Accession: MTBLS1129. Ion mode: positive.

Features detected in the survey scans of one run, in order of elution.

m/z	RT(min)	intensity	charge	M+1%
751.533	10.60	1.1e4	-	-
830.562	10.60	1.1e4	-	-
807.081	10.60	1.0e4	-	-
788.896	10.60	1.0e4	-	-
502.290	10.60	9.3e3	-	-
778.551	10.60	8.0e3	-	-
765.061	10.60	6.8e3	-	-
752.057	10.60	6.5e3	-	-
346.258	10.60	6.4e3	-	-
401.765	10.60	4.7e3	-	-
599.500	10.60	4.0e3	-	-
814.634	10.61	5.1e4	1	36
371.264	10.61	4.9e4	2	43
391.754	10.61	4.5e4	-	-
752.556	10.61	4.5e4	-	-
717.590	10.61	4.4e4	-	-
772.608	10.61	3.3e4	1	38
464.747	10.61	3.1e4	2	47
184.073	10.61	2.7e4	-	-
386.762	10.61	2.6e4	2	25
702.541	10.61	2.4e4	-	-
321.210	10.61	2.3e4	1	20
425.784	10.61	2.1e4	-	-
477.758	10.61	2.0e4	1	39
362.239	10.61	1.9e4	-	-
426.320	10.61	1.9e4	-	-
319.195	10.61	1.9e4	-	-
395.757	10.61	1.8e4	2	49
392.776	10.61	1.7e4	-	-
769.551	10.61	1.6e4	-	-
720.581	10.61	1.5e4	-	-
403.753	10.61	1.5e4	-	-
385.278	10.61	1.5e4	2	38
257.939	10.61	1.4e4	-	-
404.787	10.61	1.4e4	2	67
143.981	10.61	1.3e4	-	-
405.791	10.61	1.3e4	2	45
601.517	10.61	1.3e4	1	38
372.775	10.61	1.2e4	-	-
378.270	10.61	1.2e4	-	-
490.812	10.61	1.2e4	-	-
716.514	10.61	1.2e4	-	-
461.801	10.61	1.1e4	-	-
370.747	10.61	1.1e4	-	-
406.787	10.61	1.1e4	2	58
408.772	10.61	1.0e4	2	37
216.950	10.61	1.0e4	-	-
387.269	10.61	1.0e4	-	-
390.747	10.61	9.9e3	2	53
383.760	10.61	9.9e3	2	50
575.503	10.61	9.8e3	1	40
860.611	10.61	9.4e3	1	72
234.883	10.61	9.4e3	-	-
331.843	10.61	9.1e3	-	-
339.288	10.61	8.1e3	-	-
548.406	10.61	7.7e3	-	-
629.545	10.61	7.7e3	-	-
786.068	10.61	7.6e3	-	-
229.893	10.61	7.3e3	-	-
398.760	10.61	7.3e3	-	-
456.760	10.61	7.0e3	2	59
486.748	10.61	6.9e3	-	-
425.310	10.61	6.8e3	-	-
361.271	10.61	6.3e3	-	-
529.727	10.61	6.0e3	-	-
532.378	10.61	5.4e3	-	-
343.286	10.61	5.3e3	-	-
145.981	10.61	5.1e3	-	-
377.736	10.61	4.7e3	-	-
433.732	10.61	4.6e3	-	-
316.915	10.61	4.3e3	-	-
476.308	10.61	4.0e3	-	-
451.747	10.61	3.9e3	-	-
469.769	10.61	3.8e3	-	-
98.961	10.61	4.7e4	-	-
247.894	10.61	2.8e4	-	-
273.917	10.61	2.5e4	-	-
627.532	10.61	2.4e4	-	-
577.519	10.61	2.2e4	1	42
822.502	10.61	2.1e4	-	-
100.957	10.61	1.9e4	-	-
242.913	10.61	1.3e4	-	-
472.737	10.61	1.2e4	2	50
716.523	10.61	9.2e3	-	-
378.746	10.61	9.0e3	2	70
360.848	10.61	9.0e3	-	-
730.578	10.61	8.2e3	-	-
265.900	10.61	7.5e3	-	-
485.744	10.61	7.5e3	2	57
337.182	10.61	7.1e3	-	-
173.929	10.61	6.5e3	-	-
380.262	10.61	5.7e3	-	-
384.764	10.61	5.6e3	-	-
625.513	10.61	5.5e3	-	-
465.758	10.61	5.3e3	-	-
300.892	10.61	4.5e3	-	-
494.244	10.61	4.3e3	-	-
202.895	10.61	4.1e3	-	-
269.919	10.61	4.0e3	-	-
886.524	10.61	3.9e3	-	-
